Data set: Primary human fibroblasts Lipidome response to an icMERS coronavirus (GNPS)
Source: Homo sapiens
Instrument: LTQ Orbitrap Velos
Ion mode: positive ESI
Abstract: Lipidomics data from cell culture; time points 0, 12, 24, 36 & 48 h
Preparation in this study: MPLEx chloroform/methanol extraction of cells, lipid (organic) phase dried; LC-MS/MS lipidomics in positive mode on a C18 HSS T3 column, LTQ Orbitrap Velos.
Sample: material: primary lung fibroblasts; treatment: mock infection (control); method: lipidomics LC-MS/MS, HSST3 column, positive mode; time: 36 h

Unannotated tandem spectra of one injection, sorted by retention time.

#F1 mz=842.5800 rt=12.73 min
279.222 = 158;
278.219 = 384;
277.216 = 420;
234.193 = 264;
233.190 = 367;
227.200 = 100;
177.112 = 194;
165.091 = 151;
147.080 = 159;
134.089 = 251;
133.086 = 1000;
131.070 = 114;
121.065 = 185;
90.063 = 116

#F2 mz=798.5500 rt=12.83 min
279.222 = 196;
278.219 = 400;
277.216 = 415;
235.196 = 177;
234.193 = 546;
233.190 = 708;
227.200 = 172;
165.091 = 216;
147.080 = 312;
134.089 = 261;
133.086 = 1000;
122.068 = 143;
121.065 = 438;
90.063 = 186

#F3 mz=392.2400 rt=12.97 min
374.310 = 173;
373.395 = 19;
364.366 = 35;
363.342 = 76;
309.213 = 85;
308.228 = 641;
307.232 = 1000;
306.251 = 323;
290.251 = 23;
289.254 = 22;
225.247 = 10;
224.200 = 29;
223.145 = 22

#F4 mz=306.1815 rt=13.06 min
289.231 = 186;
288.201 = 416;
287.253 = 138;
278.265 = 82;
250.143 = 47;
246.232 = 36;
223.086 = 1000;
222.134 = 642;
204.207 = 37;
184.193 = 49

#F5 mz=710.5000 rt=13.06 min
279.223 = 216;
278.219 = 404;
277.216 = 443;
235.197 = 102;
234.193 = 293;
233.189 = 272;
178.115 = 92;
177.112 = 180;
165.091 = 185;
147.080 = 119;
134.089 = 267;
133.086 = 1000;
121.065 = 125;
90.063 = 145

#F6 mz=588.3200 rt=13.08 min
571.296 = 1000;
421.228 = 71;
420.224 = 41;
327.186 = 144;
326.183 = 193;
325.180 = 97;
287.154 = 110;
286.152 = 187;
285.148 = 119;
173.096 = 43;
137.087 = 39;
136.084 = 277;
135.080 = 496;
133.065 = 76

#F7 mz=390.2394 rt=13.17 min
372.177 = 21;
362.304 = 51;
307.136 = 193;
306.194 = 1000;
223.105 = 35

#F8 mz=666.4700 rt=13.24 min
582.383 = 183;
564.372 = 210;
279.222 = 273;
278.219 = 453;
277.216 = 438;
234.193 = 250;
233.189 = 280;
177.112 = 245;
165.091 = 208;
147.080 = 121;
134.089 = 274;
133.086 = 1000;
121.065 = 162;
90.063 = 171

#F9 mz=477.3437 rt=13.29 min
468.896 = 29;
460.253 = 252;
459.428 = 165;
458.515 = 26;
445.395 = 26;
441.668 = 14;
421.259 = 64;
419.410 = 24;
417.307 = 19;
415.450 = 17;
403.250 = 15;
390.291 = 1000;
370.204 = 35;
365.326 = 34

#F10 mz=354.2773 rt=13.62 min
337.282 = 372;
336.307 = 1000;
322.261 = 58;
319.306 = 132;
318.265 = 164;
312.378 = 45;
310.363 = 91;
298.230 = 95;
294.299 = 59;
280.237 = 59;
267.081 = 272;
175.113 = 103;
103.112 = 52;
88.088 = 557

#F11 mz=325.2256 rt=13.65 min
308.361 = 56;
307.295 = 1000;
306.344 = 48;
289.289 = 124;
279.270 = 55;
269.130 = 42;
267.256 = 77;
265.258 = 41;
203.111 = 155;
183.125 = 43;
169.198 = 76;
161.146 = 50;
151.192 = 68;
149.110 = 37

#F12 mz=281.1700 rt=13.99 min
264.210 = 68;
263.227 = 753;
262.293 = 51;
245.233 = 164;
235.198 = 77;
225.258 = 43;
223.250 = 44;
207.098 = 1000;
206.133 = 446;
205.176 = 227;
179.199 = 54;
151.008 = 110;
150.047 = 94;
149.074 = 61

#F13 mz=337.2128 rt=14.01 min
319.253 = 1000;
309.246 = 76;
301.219 = 243;
291.208 = 62;
283.331 = 42;
281.111 = 223;
277.249 = 55;
263.262 = 45;
251.226 = 67;
209.120 = 95;
195.187 = 44;
191.187 = 86;
177.204 = 60;
151.087 = 58

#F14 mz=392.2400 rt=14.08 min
374.286 = 170;
373.246 = 21;
364.297 = 37;
363.276 = 58;
309.185 = 104;
308.199 = 647;
307.206 = 1000;
306.227 = 282;
290.220 = 25;
289.263 = 24;
225.136 = 11;
224.117 = 34;
223.107 = 20

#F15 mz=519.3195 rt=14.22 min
519.319 = 1000;
483.342 = 114;
456.319 = 47;
453.331 = 18;
419.230 = 224;
383.254 = 38;
379.199 = 30;
302.196 = 18;
218.130 = 17;
184.169 = 26;
182.154 = 10;
170.154 = 12;
136.052 = 94;
100.076 = 20

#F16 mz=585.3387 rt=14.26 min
585.338 = 362;
538.337 = 31;
397.233 = 40;
371.217 = 718;
331.186 = 51;
324.217 = 120;
298.201 = 33;
242.139 = 52;
227.200 = 33;
216.123 = 1000;
202.107 = 116;
176.092 = 56;
159.065 = 44;
123.117 = 356

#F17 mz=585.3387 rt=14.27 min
568.457 = 25;
567.524 = 26;
538.408 = 112;
453.316 = 54;
416.291 = 35;
397.283 = 27;
371.889 = 56;
371.244 = 1000;
331.237 = 41;
324.254 = 21;
298.191 = 76;
227.212 = 25;
216.112 = 504;
159.027 = 24

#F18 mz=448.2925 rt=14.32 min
439.819 = 375;
432.189 = 90;
431.309 = 99;
430.318 = 86;
429.291 = 23;
413.376 = 20;
393.149 = 21;
391.150 = 23;
390.263 = 1000;
389.387 = 19;
388.329 = 20;
336.270 = 16;
279.190 = 31;
227.216 = 23

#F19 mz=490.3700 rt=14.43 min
431.216 = 1000;
378.258 = 463;
377.253 = 331;
361.210 = 284;
335.255 = 252;
279.222 = 401;
278.219 = 291;
277.216 = 210;
166.094 = 274;
165.091 = 412;
134.089 = 327;
133.086 = 669;
121.065 = 388;
104.107 = 618

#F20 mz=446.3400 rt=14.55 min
446.338 = 260;
317.185 = 876;
316.185 = 560;
279.222 = 350;
278.220 = 238;
227.199 = 317;
210.121 = 208;
209.116 = 207;
166.094 = 565;
165.091 = 599;
134.089 = 358;
133.086 = 1000;
122.068 = 457;
121.065 = 729

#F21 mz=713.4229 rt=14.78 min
713.422 = 323;
581.380 = 18;
538.338 = 17;
499.301 = 164;
416.228 = 16;
324.217 = 18;
298.201 = 196;
242.139 = 59;
216.123 = 1000;
202.107 = 25;
176.092 = 20;
166.159 = 26;
159.065 = 49;
123.117 = 130

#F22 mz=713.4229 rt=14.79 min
695.630 = 33;
581.455 = 617;
573.563 = 22;
538.396 = 88;
525.409 = 30;
499.370 = 1000;
459.308 = 44;
416.275 = 171;
367.318 = 26;
298.188 = 551;
242.123 = 38;
216.765 = 45;
216.075 = 938;
159.022 = 46

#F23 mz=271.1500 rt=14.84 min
215.143 = 15;
209.117 = 30;
201.127 = 10;
177.112 = 12;
165.091 = 295;
149.096 = 12;
147.080 = 77;
133.086 = 128;
121.065 = 1000;
119.049 = 20;
103.054 = 13;
93.070 = 86;
91.054 = 18

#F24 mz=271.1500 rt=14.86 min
253.195 = 117;
243.264 = 18;
235.263 = 20;
227.150 = 92;
209.148 = 520;
183.101 = 142;
177.119 = 373;
165.910 = 18;
165.099 = 1000;
163.137 = 16;
147.090 = 29;
133.058 = 291;
121.092 = 87;
89.071 = 198

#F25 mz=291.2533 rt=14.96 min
274.140 = 34;
273.191 = 979;
245.189 = 86;
235.123 = 27;
229.204 = 204;
221.198 = 24;
217.154 = 24;
207.162 = 28;
193.085 = 29;
179.062 = 46;
151.084 = 1000;
149.063 = 27;
133.067 = 189;
89.079 = 124

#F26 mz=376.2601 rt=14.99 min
359.195 = 180;
358.285 = 1000;
348.305 = 30;
341.284 = 82;
331.267 = 29;
318.304 = 39;
316.282 = 67;
302.225 = 85;
294.191 = 28;
293.210 = 228;
292.224 = 45

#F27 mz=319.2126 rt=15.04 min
302.194 = 67;
301.254 = 803;
283.311 = 75;
273.298 = 87;
263.109 = 1000;
261.252 = 64;
219.198 = 49;
207.088 = 163;
197.171 = 797;
179.153 = 120;
165.172 = 59;
151.122 = 61;
149.020 = 67;
137.140 = 101

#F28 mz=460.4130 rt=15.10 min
451.432 = 69;
443.317 = 169;
442.416 = 161;
428.421 = 27;
425.348 = 44;
415.459 = 34;
404.363 = 135;
400.374 = 31;
349.357 = 29;
348.348 = 1000;
347.378 = 85;
339.159 = 23;
321.301 = 339;
140.146 = 83

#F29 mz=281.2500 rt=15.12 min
264.135 = 50;
263.210 = 1000;
253.288 = 40;
245.232 = 255;
235.178 = 67;
225.169 = 73;
223.174 = 116;
221.155 = 51;
211.157 = 38;
207.124 = 71;
197.178 = 44;
183.168 = 43;
165.110 = 36;
123.053 = 38

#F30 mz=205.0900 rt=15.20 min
187.226 = 652;
177.145 = 193;
163.207 = 246;
161.158 = 338;
159.109 = 74;
149.889 = 53;
149.171 = 1000;
148.109 = 75;
147.179 = 53;
145.134 = 252;
135.139 = 695;
121.151 = 108;
111.072 = 102;
105.027 = 69

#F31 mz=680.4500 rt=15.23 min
495.277 = 56;
494.295 = 51;
279.222 = 44;
278.219 = 83;
277.216 = 62;
234.193 = 103;
233.189 = 141;
165.090 = 63;
147.081 = 54;
147.065 = 46;
121.065 = 87;
105.043 = 70;
104.042 = 199;
103.039 = 1000

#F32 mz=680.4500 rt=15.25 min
663.543 = 1000;
662.566 = 540;
578.540 = 97;
551.382 = 300;
550.397 = 255;
549.376 = 108;
323.232 = 182;
322.303 = 186;
321.344 = 169;
279.191 = 258;
278.245 = 236;
277.244 = 296;
236.131 = 156;
235.144 = 284

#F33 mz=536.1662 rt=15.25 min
503.106 = 30;
415.036 = 455;
359.028 = 151;
344.976 = 210;
341.017 = 78;
326.965 = 48;
299.061 = 1000;
281.051 = 562;
239.095 = 66;
225.043 = 39;
223.063 = 95;
221.084 = 101;
167.055 = 145;
149.045 = 479

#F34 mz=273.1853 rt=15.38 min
256.121 = 65;
255.180 = 1000;
245.250 = 65;
241.242 = 61;
229.209 = 34;
217.170 = 130;
213.206 = 26;
203.128 = 71;
189.150 = 85;
163.130 = 33;
151.138 = 27;
149.144 = 52;
147.130 = 27;
135.082 = 34

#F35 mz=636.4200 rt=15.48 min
279.222 = 93;
278.219 = 142;
277.216 = 126;
234.193 = 82;
233.190 = 90;
166.094 = 50;
165.091 = 82;
147.080 = 42;
147.065 = 88;
133.086 = 38;
121.065 = 92;
105.043 = 78;
104.042 = 198;
103.039 = 1000

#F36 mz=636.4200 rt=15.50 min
619.522 = 1000;
618.565 = 158;
507.386 = 443;
506.368 = 212;
323.264 = 152;
322.325 = 123;
321.291 = 111;
280.181 = 69;
279.219 = 201;
278.236 = 170;
277.344 = 165;
237.214 = 82;
236.179 = 146;
235.145 = 158

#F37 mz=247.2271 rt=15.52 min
229.171 = 418;
219.225 = 40;
205.157 = 45;
203.258 = 24;
189.133 = 34;
185.208 = 46;
177.166 = 117;
163.125 = 56;
149.086 = 124;
137.158 = 23;
135.089 = 78;
125.112 = 24;
107.052 = 1000;
89.037 = 173

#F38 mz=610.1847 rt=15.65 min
418.995 = 163;
415.036 = 80;
400.984 = 246;
355.069 = 1000;
344.976 = 161;
299.061 = 449;
285.009 = 928;
281.051 = 265;
266.998 = 111;
239.094 = 321;
227.200 = 349;
221.084 = 487;
167.055 = 129;
149.045 = 435

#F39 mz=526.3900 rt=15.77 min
510.167 = 33;
509.409 = 1000;
508.485 = 133;
385.338 = 707;
227.174 = 132

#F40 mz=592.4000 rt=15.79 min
592.398 = 256;
279.222 = 137;
278.219 = 151;
277.216 = 141;
236.121 = 65;
234.193 = 68;
233.190 = 68;
166.094 = 77;
165.091 = 120;
147.065 = 93;
121.065 = 75;
105.043 = 98;
104.042 = 227;
103.039 = 1000

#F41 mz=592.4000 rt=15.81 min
575.452 = 1000;
574.583 = 219;
463.291 = 702;
462.315 = 387;
461.259 = 92;
323.268 = 141;
322.247 = 118;
321.233 = 74;
279.182 = 214;
278.206 = 178;
277.188 = 130;
237.108 = 102;
236.085 = 104;
235.096 = 175

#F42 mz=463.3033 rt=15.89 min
454.950 = 28;
446.201 = 555;
445.435 = 433;
444.442 = 60;
431.366 = 46;
419.252 = 25;
417.328 = 23;
407.365 = 33;
405.283 = 1000;
403.210 = 67;
401.452 = 23;
376.376 = 73;
370.844 = 229;
350.387 = 27

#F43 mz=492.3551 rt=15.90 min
418.222 = 941;
417.218 = 124;
375.251 = 444;
364.278 = 344;
364.175 = 136;
363.274 = 412;
362.159 = 1000;
361.156 = 361;
320.112 = 92;
306.096 = 266;
305.093 = 208;
303.181 = 650;
209.150 = 78;
138.049 = 343

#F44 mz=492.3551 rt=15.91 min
492.357 = 72;
484.009 = 39;
475.313 = 90;
474.283 = 773;
457.374 = 28;
456.516 = 28;
436.262 = 115;
432.516 = 30;
418.267 = 150;
406.129 = 29;
405.275 = 1000;
379.347 = 33;
364.328 = 62;
363.297 = 117

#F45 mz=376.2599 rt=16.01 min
359.232 = 276;
358.308 = 376;
332.297 = 92;
331.354 = 62;
319.288 = 228;
318.271 = 245;
302.217 = 80;
293.258 = 177;
292.232 = 1000;
291.196 = 468;
275.227 = 622;
274.181 = 348;
260.155 = 242;
259.137 = 166

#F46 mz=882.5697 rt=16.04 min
865.629 = 256;
864.619 = 73;
821.682 = 65;
795.668 = 63;
750.613 = 892;
699.525 = 492;
668.540 = 543;
585.518 = 138;
581.449 = 1000;
499.436 = 337;
467.418 = 801;
385.335 = 410;
363.214 = 72;
298.193 = 402

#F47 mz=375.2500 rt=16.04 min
375.251 = 217;
357.356 = 41;
356.352 = 122;
332.233 = 44;
318.181 = 89;
291.194 = 1000;
274.168 = 38;
259.144 = 38;
234.124 = 52;
208.120 = 19;
207.137 = 130;
206.129 = 16;
190.110 = 37;
118.086 = 13

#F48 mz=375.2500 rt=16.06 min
357.333 = 162;
356.420 = 62;
331.296 = 77;
330.285 = 42;
319.312 = 37;
318.254 = 214;
317.284 = 203;
292.198 = 102;
291.248 = 1000;
290.254 = 41;
275.124 = 35;
274.226 = 789;
259.214 = 385;
217.132 = 45

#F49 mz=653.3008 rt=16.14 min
636.462 = 12;
635.412 = 286;
598.265 = 17;
597.369 = 1000;
596.719 = 37;
595.356 = 15;
581.359 = 61;
579.344 = 137;
541.264 = 173;
523.268 = 17

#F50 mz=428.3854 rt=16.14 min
428.391 = 59;
383.209 = 47;
343.222 = 114;
341.166 = 176;
340.159 = 44;
314.179 = 372;
313.175 = 108;
271.156 = 49;
184.169 = 47;
132.102 = 47;
127.094 = 48;
126.091 = 95;
123.117 = 166;
102.091 = 1000

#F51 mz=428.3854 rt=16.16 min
411.407 = 516;
410.390 = 511;
396.345 = 104;
393.432 = 132;
392.369 = 157;
383.309 = 292;
372.284 = 234;
341.150 = 568;
318.958 = 1000;
316.297 = 368;
315.254 = 126;
271.291 = 218;
270.246 = 209;
269.177 = 174

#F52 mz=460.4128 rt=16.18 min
445.415 = 116;
443.291 = 251;
442.297 = 213;
425.331 = 83;
415.424 = 62;
404.253 = 317;
403.379 = 74;
349.311 = 47;
348.347 = 1000;
347.328 = 67;
339.228 = 58;
321.263 = 336;
286.216 = 87;
140.091 = 96

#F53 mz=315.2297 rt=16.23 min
315.225 = 1000;
298.330 = 78;
297.271 = 433;
287.261 = 58;
279.231 = 77;
272.727 = 51;
271.300 = 43;
269.202 = 64;
259.217 = 79;
255.236 = 40;
245.217 = 122;
241.244 = 79;
231.206 = 63;
149.106 = 44

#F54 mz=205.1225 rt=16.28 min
190.825 = 38;
188.034 = 31;
187.125 = 564;
177.911 = 49;
177.134 = 1000;
163.998 = 42;
163.124 = 662;
159.047 = 58;
149.067 = 729;
147.029 = 138;
135.088 = 898;
121.046 = 191;
109.089 = 115;
105.115 = 47

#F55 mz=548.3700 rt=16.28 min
505.232 = 1000;
419.216 = 93;
407.255 = 525;
385.273 = 363;
279.223 = 117;
278.219 = 113;
277.215 = 107;
166.094 = 87;
165.091 = 122;
164.008 = 466;
120.966 = 244;
105.043 = 119;
104.042 = 218;
103.039 = 871

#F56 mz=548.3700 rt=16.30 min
531.448 = 777;
530.393 = 666;
505.305 = 516;
419.279 = 751;
418.271 = 1000;
417.288 = 371;
322.272 = 94;
279.200 = 135;
278.240 = 170;
277.239 = 129;
236.131 = 139;
235.180 = 177;
209.126 = 74;
165.133 = 81

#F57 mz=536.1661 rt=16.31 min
415.036 = 427;
359.028 = 153;
344.976 = 236;
341.017 = 82;
326.965 = 55;
299.062 = 1000;
281.051 = 579;
239.094 = 61;
225.043 = 43;
223.063 = 108;
221.084 = 90;
167.055 = 155;
149.045 = 526;
147.065 = 32

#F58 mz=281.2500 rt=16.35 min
264.189 = 79;
263.215 = 1000;
249.169 = 38;
246.179 = 39;
245.187 = 219;
235.216 = 136;
225.137 = 83;
223.136 = 61;
221.186 = 43;
211.085 = 58;
207.064 = 40;
193.103 = 37;
155.156 = 63;
115.084 = 46

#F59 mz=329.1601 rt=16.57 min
311.218 = 152;
283.199 = 25;
273.161 = 160;
269.174 = 754;
268.305 = 121;
259.226 = 30;
255.174 = 25;
252.959 = 71;
251.057 = 35;
227.135 = 47;
217.077 = 21;
213.056 = 31;
207.113 = 23;
187.068 = 1000

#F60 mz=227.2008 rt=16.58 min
210.210 = 128;
209.185 = 1000;
195.244 = 21;
191.170 = 331;
185.215 = 40;
181.151 = 149;
169.119 = 211;
167.169 = 36;
163.211 = 32;
149.143 = 25;
143.126 = 37;
139.112 = 23;
127.138 = 23;
111.122 = 29

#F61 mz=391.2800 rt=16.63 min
374.320 = 132;
373.403 = 1000;
355.306 = 99;
345.307 = 110;
335.356 = 147;
321.337 = 151;
319.327 = 61;
307.309 = 147;
306.252 = 93;
279.148 = 983;
269.221 = 86;
261.156 = 169;
167.049 = 156;
149.014 = 820

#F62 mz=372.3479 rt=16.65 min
356.102 = 560;
355.272 = 198;
354.361 = 1000;
337.309 = 109;
336.375 = 233;
327.271 = 24;
316.208 = 51;
309.316 = 19;
295.313 = 18;
288.206 = 19;
284.193 = 24;
283.268 = 51;
241.298 = 18;
147.018 = 16

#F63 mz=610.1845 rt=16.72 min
418.995 = 76;
415.036 = 99;
400.984 = 110;
355.069 = 1000;
344.976 = 54;
299.061 = 207;
285.009 = 274;
281.051 = 121;
266.999 = 33;
239.094 = 162;
225.043 = 31;
221.084 = 247;
167.055 = 55;
149.045 = 167

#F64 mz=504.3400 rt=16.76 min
279.223 = 91;
278.219 = 64;
235.196 = 58;
234.193 = 71;
233.189 = 57;
210.120 = 48;
166.094 = 87;
165.091 = 119;
122.068 = 91;
121.065 = 192;
108.044 = 59;
105.043 = 148;
104.042 = 226;
103.039 = 1000

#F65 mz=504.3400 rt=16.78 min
487.386 = 700;
486.432 = 311;
485.725 = 41;
375.242 = 828;
374.225 = 1000;
373.219 = 379;
363.332 = 102;
323.260 = 34;
322.273 = 45;
278.251 = 40;
236.164 = 48;
235.113 = 54;
210.135 = 67;
209.076 = 64

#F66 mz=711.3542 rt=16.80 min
702.729 = 531;
694.613 = 685;
693.548 = 1000;
692.689 = 225;
681.750 = 189;
679.581 = 340;
675.938 = 266;
655.349 = 309;
653.583 = 440;
651.531 = 479;
650.624 = 233;
635.611 = 226;
617.522 = 194;
613.492 = 324

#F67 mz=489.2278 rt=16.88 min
474.354 = 13;
377.253 = 297;
362.230 = 15;
335.256 = 28;
233.117 = 14;
223.130 = 17;
163.075 = 11;
140.107 = 39;
121.065 = 15;
119.049 = 127;
111.044 = 12;
105.070 = 1000;
103.054 = 15

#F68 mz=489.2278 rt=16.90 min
472.418 = 96;
471.411 = 243;
383.212 = 505;
377.306 = 1000;
369.200 = 339;
335.336 = 93;
293.121 = 377;
265.166 = 121;
247.163 = 79;
233.221 = 104;
229.088 = 172;
209.128 = 81;
119.026 = 71;
105.103 = 103

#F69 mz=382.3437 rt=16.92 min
365.252 = 378;
364.308 = 1000;
350.282 = 44;
347.309 = 68;
346.288 = 90;
340.295 = 36;
336.364 = 119;
326.292 = 61;
325.193 = 36;
324.268 = 310;
323.102 = 40;
322.195 = 97;
309.385 = 35;
98.098 = 44

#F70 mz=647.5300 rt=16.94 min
630.554 = 36;
629.571 = 194;
600.628 = 320;
547.985 = 73;
547.260 = 139;
535.464 = 1000;
534.461 = 46;
526.532 = 103;
508.449 = 671;
460.429 = 47;
438.428 = 56;
437.454 = 24;
396.367 = 69;
140.096 = 32

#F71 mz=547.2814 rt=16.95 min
461.383 = 666;
435.320 = 136;
349.258 = 327;
292.235 = 147;
291.232 = 123;
277.215 = 137;
233.189 = 90;
209.117 = 95;
177.112 = 98;
166.094 = 94;
165.091 = 266;
133.086 = 351;
121.065 = 234;
103.039 = 1000

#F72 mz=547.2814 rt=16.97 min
531.165 = 30;
530.433 = 960;
529.456 = 1000;
528.541 = 37;
517.529 = 15;
461.449 = 270;
435.358 = 126;
418.287 = 43;
417.247 = 90;
404.270 = 16;
403.293 = 21;
349.309 = 59;
277.199 = 17;
235.102 = 19

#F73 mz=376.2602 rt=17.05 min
359.176 = 517;
358.230 = 1000;
348.370 = 61;
346.360 = 73;
344.279 = 55;
341.275 = 209;
332.325 = 52;
331.409 = 59;
316.076 = 75;
302.310 = 222;
293.188 = 350;
278.297 = 76;
257.253 = 83;
157.091 = 57

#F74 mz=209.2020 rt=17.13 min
191.101 = 1000;
182.223 = 145;
181.113 = 67;
173.127 = 81;
167.070 = 147;
163.178 = 113;
153.161 = 99;
151.100 = 69;
149.048 = 122;
139.123 = 68;
137.163 = 50;
135.173 = 67;
121.125 = 40;
109.115 = 92

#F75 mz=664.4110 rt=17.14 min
632.506 = 20;
631.500 = 35;
552.331 = 24;
551.402 = 18;
496.269 = 22;
231.104 = 26;
229.142 = 17;
189.094 = 32;
184.073 = 21;
157.086 = 37;
140.143 = 36;
117.036 = 18;
115.075 = 1000;
97.065 = 26

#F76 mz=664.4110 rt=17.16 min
647.483 = 81;
646.355 = 41;
632.545 = 31;
615.329 = 1000;
608.471 = 163;
573.430 = 29;
552.474 = 74;
551.430 = 112;
524.374 = 43;
501.360 = 26;
385.165 = 31;
271.093 = 190;
229.055 = 26;
156.960 = 274

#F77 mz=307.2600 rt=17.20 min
289.238 = 971;
271.236 = 237;
265.261 = 62;
251.060 = 1000;
249.262 = 111;
237.253 = 78;
223.192 = 96;
207.163 = 64;
191.135 = 87;
165.112 = 94;
151.165 = 65;
137.108 = 76;
123.077 = 109;
109.086 = 89

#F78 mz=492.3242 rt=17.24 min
380.274 = 1000;
379.269 = 598;
364.277 = 13;
363.271 = 13;
289.212 = 12;
277.210 = 11;
276.206 = 14;
225.145 = 25

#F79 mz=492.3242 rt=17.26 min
483.977 = 36;
477.535 = 17;
476.386 = 37;
475.377 = 1000;
474.457 = 234;
456.442 = 23;
434.492 = 22;
432.357 = 17;
419.425 = 17;
408.377 = 22;
380.343 = 1000;
379.329 = 874;
364.358 = 21;
363.422 = 17

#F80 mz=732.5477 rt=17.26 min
257.248 = 35;
221.138 = 21;
184.073 = 371;
177.112 = 285;
175.096 = 35;
169.194 = 27;
135.101 = 23;
133.086 = 1000;
131.070 = 52;
117.091 = 147;
113.132 = 23;
111.117 = 30;
99.117 = 23;
97.101 = 47

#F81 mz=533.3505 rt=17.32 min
524.936 = 131;
516.412 = 501;
515.379 = 1000;
497.487 = 173;
475.425 = 245;
473.332 = 114;
445.534 = 88;
441.359 = 97;
435.305 = 192;
392.325 = 437;
390.323 = 111;
379.400 = 103;
255.240 = 101;
194.981 = 92

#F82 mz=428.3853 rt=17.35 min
392.312 = 1000;
343.221 = 183;
328.248 = 568;
311.301 = 90;
288.217 = 96;
208.953 = 187;
202.107 = 124;
184.169 = 146;
162.076 = 210;
126.091 = 133;
117.055 = 92;
111.044 = 122;
104.994 = 75;
98.984 = 429

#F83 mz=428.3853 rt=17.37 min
411.354 = 350;
410.395 = 354;
393.375 = 66;
392.360 = 223;
368.256 = 110;
341.032 = 799;
328.291 = 203;
318.975 = 1000;
316.286 = 121;
299.247 = 53;
288.300 = 54;
270.292 = 163;
269.104 = 177;
208.968 = 125

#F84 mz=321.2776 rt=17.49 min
303.289 = 886;
285.329 = 99;
275.321 = 82;
265.293 = 96;
263.294 = 84;
261.306 = 84;
247.265 = 67;
237.207 = 75;
235.241 = 58;
219.224 = 58;
209.145 = 1000;
195.159 = 59;
151.149 = 68;
149.119 = 72

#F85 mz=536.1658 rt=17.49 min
415.036 = 439;
359.028 = 171;
344.976 = 200;
341.017 = 78;
326.965 = 46;
299.061 = 1000;
281.051 = 568;
239.110 = 41;
239.091 = 45;
223.063 = 96;
221.084 = 94;
167.055 = 153;
149.045 = 491;
133.086 = 96

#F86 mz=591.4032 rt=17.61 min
583.919 = 252;
575.496 = 357;
574.533 = 209;
557.401 = 38;
549.056 = 117;
546.505 = 31;
536.682 = 26;
534.453 = 1000;
533.457 = 168;
532.483 = 52;
490.413 = 31;
480.498 = 31;
451.419 = 32;
255.281 = 63

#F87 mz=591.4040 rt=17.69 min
574.501 = 341;
573.580 = 103;
572.756 = 19;
559.521 = 17;
555.611 = 16;
535.092 = 13;
533.418 = 1000;
532.512 = 35;
531.480 = 25;
517.328 = 18;
503.421 = 16;
479.507 = 17;
478.426 = 28;
462.363 = 14

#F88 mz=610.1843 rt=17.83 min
418.995 = 86;
415.036 = 95;
400.984 = 123;
355.069 = 1000;
344.976 = 63;
299.061 = 245;
285.009 = 377;
281.051 = 138;
266.998 = 44;
239.094 = 184;
225.042 = 32;
221.084 = 297;
167.055 = 58;
149.045 = 211

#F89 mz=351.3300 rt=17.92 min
334.363 = 113;
333.339 = 1000;
315.300 = 168;
305.321 = 32;
291.290 = 33;
275.329 = 28;
229.180 = 37;
205.151 = 30;
193.150 = 36;
191.215 = 124;
177.171 = 28;
151.144 = 111;
123.123 = 47;
109.117 = 80

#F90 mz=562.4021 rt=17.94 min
562.407 = 693;
554.103 = 152;
553.344 = 124;
545.529 = 1000;
544.515 = 815;
543.747 = 224;
532.677 = 93;
530.501 = 153;
527.402 = 166;
526.601 = 110;
518.258 = 114;
504.456 = 113;
502.658 = 120;
450.235 = 472

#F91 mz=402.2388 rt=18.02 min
385.231 = 746;
384.332 = 705;
383.334 = 208;
374.431 = 63;
373.326 = 67;
367.315 = 119;
366.373 = 86;
365.423 = 51;
356.380 = 99;
346.261 = 76;
344.324 = 62;
339.324 = 46;
318.187 = 1000;
276.258 = 45
